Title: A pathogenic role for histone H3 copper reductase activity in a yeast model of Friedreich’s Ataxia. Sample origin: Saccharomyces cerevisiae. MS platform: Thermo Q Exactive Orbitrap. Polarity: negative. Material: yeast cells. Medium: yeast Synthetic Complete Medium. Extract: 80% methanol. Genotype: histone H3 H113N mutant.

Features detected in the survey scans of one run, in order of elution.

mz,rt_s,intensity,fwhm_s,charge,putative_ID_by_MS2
215.1646,100,3.4e6,11,-,
290.1872,100,3.3e6,11,1,
478.2935,100,2.4e6,17,1,
571.2885,103,2.3e7,14,1,LPI 16:0; C25H49O12P [M-H]-
248.0799,103,1.4e7,14,2,
299.1973,103,5.4e6,8,1,
582.3409,103,3.6e6,17,1,
599.3200,103,3.0e6,17,1,
496.2681,103,2.0e6,14,1,
157.1223,103,1.9e6,11,-,
494.2521,103,1.9e6,14,-,
187.1331,103,1.6e6,8,-,
173.0242,106,2.0e7,9,-,
554.3094,106,1.2e7,17,1,
450.2624,106,5.6e6,14,1,LPE 16:1; C21H42NO7P [M-H]-
241.0719,106,3.2e6,14,2,
569.2728,106,2.6e6,14,1,
294.0842,106,1.7e6,14,2,
143.1066,109,7.9e6,12,-,
271.1663,112,1.0e7,9,-,
243.1711,112,7.9e6,9,1,
319.1330,112,6.9e6,9,1,
242.1758,112,2.4e6,9,-,
277.1556,112,2.0e6,12,-,
159.1016,112,1.7e6,9,-,
115.0753,115,1.5e7,9,-,
297.1341,115,1.3e7,12,-,
148.9515,115,1.1e7,12,-,
277.1225,115,7.9e6,16,1,
149.0597,115,3.1e6,9,-,
452.2398,115,2.5e6,9,-,
171.1017,115,2.3e6,9,-,
157.0859,115,2.3e6,12,-,
202.0713,118,2.1e6,10,-,
190.0535,121,1.3e7,59,1,
112.9793,121,1.8e6,19,-,
112.9843,124,3.9e8,9,1,
144.0443,124,2.5e6,50,1,
231.1345,124,2.0e6,32,1,
112.9977,127,4.5e6,13,1,
112.9521,127,3.5e6,13,-,
112.9720,127,3.5e6,19,-,
174.9850,127,3.4e6,19,1,
112.9692,127,2.7e6,19,-,
113.0007,127,2.5e6,16,1,
113.0163,127,2.3e6,16,-,
112.9703,127,2.2e6,19,-,
226.9779,127,2.0e6,16,-,
112.9968,130,5.3e6,12,1,
112.9884,130,3.7e6,19,-,
112.9875,130,3.5e6,22,-,
112.9801,130,3.4e6,19,-,
148.9997,133,2.1e6,16,-,
128.0342,137,6.7e6,19,-,
91.0388,152,9.3e6,18,1,
89.0231,152,1.9e6,21,1,
91.0388,155,7.7e6,9,1,
121.0283,164,4.3e6,27,1,
500.6571,171,2.9e6,24,2,
254.6977,171,1.8e6,24,3,
203.0489,177,2.6e6,27,1,
146.0271,185,1.6e7,48,1,
281.0891,185,2.0e6,30,1,
133.0495,188,9.2e6,36,1,
227.0669,188,1.9e6,23,1,
160.0427,191,2.6e6,67,1,
111.0188,194,1.8e7,9,-,
231.1346,197,3.1e6,35,1,
111.0187,203,1.2e8,18,1,
251.0784,203,8.0e6,24,1,
407.2033,203,4.5e6,39,1,
188.0919,206,1.1e8,44,1,
133.9906,206,1.6e7,24,1,
377.1928,206,9.8e6,27,1,
192.0328,206,4.7e6,42,1,
385.1785,206,2.3e6,27,1,
87.0075,212,1.1e7,12,-,
267.1462,218,6.8e6,21,1,
217.1188,224,5.7e6,21,1,
134.0461,227,1.1e7,24,1,
437.2138,233,6.9e6,17,1,
399.0994,233,1.7e6,23,1,
218.1029,236,3.9e7,32,1,
296.0998,236,3.0e6,29,1,
87.0075,242,2.1e7,35,1,
462.1729,244,9.8e6,17,1,
147.0652,244,9.4e6,88,1,
91.0386,247,6.1e6,11,-,
404.1308,247,4.7e6,39,1,
135.0651,247,3.1e6,22,1,
355.0451,247,2.6e6,20,1,
110.9745,247,2.3e6,23,-,
434.0872,247,2.3e6,31,1,
111.0188,250,7.1e7,25,1,
243.0619,250,4.2e7,25,1,
89.0231,250,6.8e6,9,-,
286.0680,250,5.0e6,22,1,
487.1316,250,5.0e6,20,1,
479.1416,250,3.5e6,17,1,
235.0720,250,3.4e6,17,1,
